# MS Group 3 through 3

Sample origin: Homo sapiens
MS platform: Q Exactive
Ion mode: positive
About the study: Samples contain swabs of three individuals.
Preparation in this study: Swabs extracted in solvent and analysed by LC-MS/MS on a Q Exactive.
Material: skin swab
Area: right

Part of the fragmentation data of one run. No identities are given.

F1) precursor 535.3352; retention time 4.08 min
25-100%: 535.329
0-25%: 107.086, 111.081, 125.096, 137.060, 213.111, 335.183, 401.217, 419.244, 477.286

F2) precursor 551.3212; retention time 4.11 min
25-100%: 184.073, 335.182, 551.319
0-25%: 95.086, 99.045, 107.086, 125.096, 251.126, 327.122, 359.155

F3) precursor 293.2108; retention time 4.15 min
25-100%: 81.070, 93.070, 95.050, 95.086, 107.086, 109.102, 123.081, 127.112, 151.112, 275.205

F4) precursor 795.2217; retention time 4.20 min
25-100%: 365.099, 423.068, 453.115, 454.119
0-25%: 81.034, 184.073, 335.053, 366.103, 424.071, 438.092

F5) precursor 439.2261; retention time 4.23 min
25-100%: 439.228
0-25%: 81.070, 93.070, 95.086, 99.045, 107.086, 125.096, 149.096, 213.112, 227.127

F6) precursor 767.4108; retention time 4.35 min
25-100%: 126.053, 262.214, 307.272, 365.277
0-25%: 184.073, 240.232, 263.217, 308.275, 365.234, 366.281

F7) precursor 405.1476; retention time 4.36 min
25-100%: 241.071, 374.095, 375.097, 405.145
0-25%: 226.047, 242.074, 373.091, 376.100, 389.118, 390.121

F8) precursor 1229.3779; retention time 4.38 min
25-100%: 395.073, 425.120
0-25%: 396.077, 410.097, 411.101, 426.123

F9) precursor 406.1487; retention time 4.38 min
25-100%: 241.071, 375.097, 376.100, 406.147
0-25%: 226.047, 242.074, 357.087, 374.095, 390.121, 391.123

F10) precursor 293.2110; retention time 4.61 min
25-100%: 81.070, 93.070, 95.050, 95.086, 107.086, 125.096, 149.096, 151.112, 275.200, 293.215

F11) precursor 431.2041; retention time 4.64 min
25-100%: 133.065
0-25%: 81.034, 105.070, 107.086, 111.044, 129.055, 134.068, 151.075, 297.133, 403.102

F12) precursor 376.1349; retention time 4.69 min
25-100%: 345.087, 346.089, 360.110, 376.136
0-25%: 299.081, 327.076, 344.084, 347.091, 359.106, 361.113

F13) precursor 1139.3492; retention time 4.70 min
25-100%: 365.063, 395.110
0-25%: 366.066, 380.086, 381.090, 396.113

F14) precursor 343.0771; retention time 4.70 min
25-100%: 240.232
0-25%: 95.086, 183.029, 211.024, 240.210, 241.235, 271.060, 300.063, 313.070, 328.063

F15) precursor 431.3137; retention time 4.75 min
25-100%: 254.248
0-25%: 125.096, 133.065, 255.251, 268.263, 298.274, 299.277, 401.086, 403.102, 418.126

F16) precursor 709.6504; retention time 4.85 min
25-100%: 230.248
0-25%: 95.086, 107.086, 109.102, 125.096, 149.096, 184.073, 214.253, 227.127, 231.251

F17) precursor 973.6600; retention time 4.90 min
25-100%: 268.263
0-25%: 268.236, 269.267, 371.327, 372.330

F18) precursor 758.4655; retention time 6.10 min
25-100%: 633.454, 634.458
0-25%: 87.045, 89.060, 133.086, 635.461, 677.480, 678.484, 679.486

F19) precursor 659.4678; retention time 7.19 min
25-100%: 659.466
0-25%: 87.045, 89.060, 117.093, 133.087, 171.140, 419.264, 491.281, 492.290, 539.435

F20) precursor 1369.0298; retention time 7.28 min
25-100%: 115.112, 117.093, 173.156
0-25%: 101.098, 115.077, 157.124, 174.160, 175.135, 447.353, 454.797

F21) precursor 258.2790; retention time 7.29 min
25-100%: 258.279
0-25%: 110.073, 112.089, 136.089, 149.084, 151.100, 175.100, 216.128, 217.124, 218.143

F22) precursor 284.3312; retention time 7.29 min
25-100%: 284.331
0-25%: 80.949, 90.978, 110.073, 136.089, 149.084, 175.100, 233.900, 240.232, 261.895

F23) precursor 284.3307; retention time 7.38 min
25-100%: 284.331
0-25%: 80.948, 107.968, 110.073, 148.984, 217.084, 233.904, 240.232, 243.139, 261.895

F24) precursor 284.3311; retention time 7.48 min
25-100%: 284.331
0-25%: 80.948, 90.978, 110.073, 112.089, 202.111, 217.085, 233.903, 240.232, 261.899

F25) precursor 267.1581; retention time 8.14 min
25-100%: 216.891, 234.902, 244.886, 267.157
0-25%: 99.046, 191.109, 209.119, 245.049, 245.889, 249.152

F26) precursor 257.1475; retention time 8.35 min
25-100%: 140.068
0-25%: 95.087, 141.074, 194.945, 197.894, 215.903, 217.963, 234.956, 253.885, 257.151

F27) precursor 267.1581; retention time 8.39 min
25-100%: 216.892, 234.901, 244.886, 267.157
0-25%: 95.087, 99.045, 209.120, 231.141, 245.890, 249.150

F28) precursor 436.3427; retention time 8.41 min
25-100%: 149.023
0-25%: 90.978, 150.028, 167.036, 170.957, 208.874, 310.770, 388.904, 414.713, 430.126

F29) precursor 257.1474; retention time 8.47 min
25-100%: 140.068
0-25%: 95.087, 141.073, 194.945, 197.893, 200.920, 215.902, 234.952, 253.884, 257.150

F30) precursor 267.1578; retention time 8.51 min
25-100%: 216.891, 234.902, 244.886, 267.157
0-25%: 95.087, 99.046, 206.911, 209.120, 245.890, 249.150

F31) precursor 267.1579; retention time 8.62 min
25-100%: 216.891, 244.886, 267.157
0-25%: 95.087, 99.045, 123.081, 231.140, 234.905, 245.890, 249.151

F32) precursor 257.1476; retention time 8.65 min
25-100%: 140.068
0-25%: 81.071, 95.087, 141.073, 197.893, 215.904, 217.962, 234.956, 253.884, 257.150

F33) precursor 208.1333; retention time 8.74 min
25-100%: 149.060, 184.969, 185.928, 203.938, 208.137
0-25%: 123.082, 149.098, 174.987, 177.057, 192.105

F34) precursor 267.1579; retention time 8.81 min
25-100%: 216.891, 244.886, 267.161
0-25%: 99.045, 167.109, 209.119, 231.141, 234.905, 243.894, 249.151

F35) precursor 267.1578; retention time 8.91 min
25-100%: 216.891, 234.905, 244.885, 267.161
0-25%: 99.045, 125.061, 189.129, 209.120, 245.890, 249.152

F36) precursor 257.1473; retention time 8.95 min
25-100%: 140.068
0-25%: 141.073, 197.893, 200.922, 215.903, 217.963, 218.931, 228.917, 234.951, 257.150
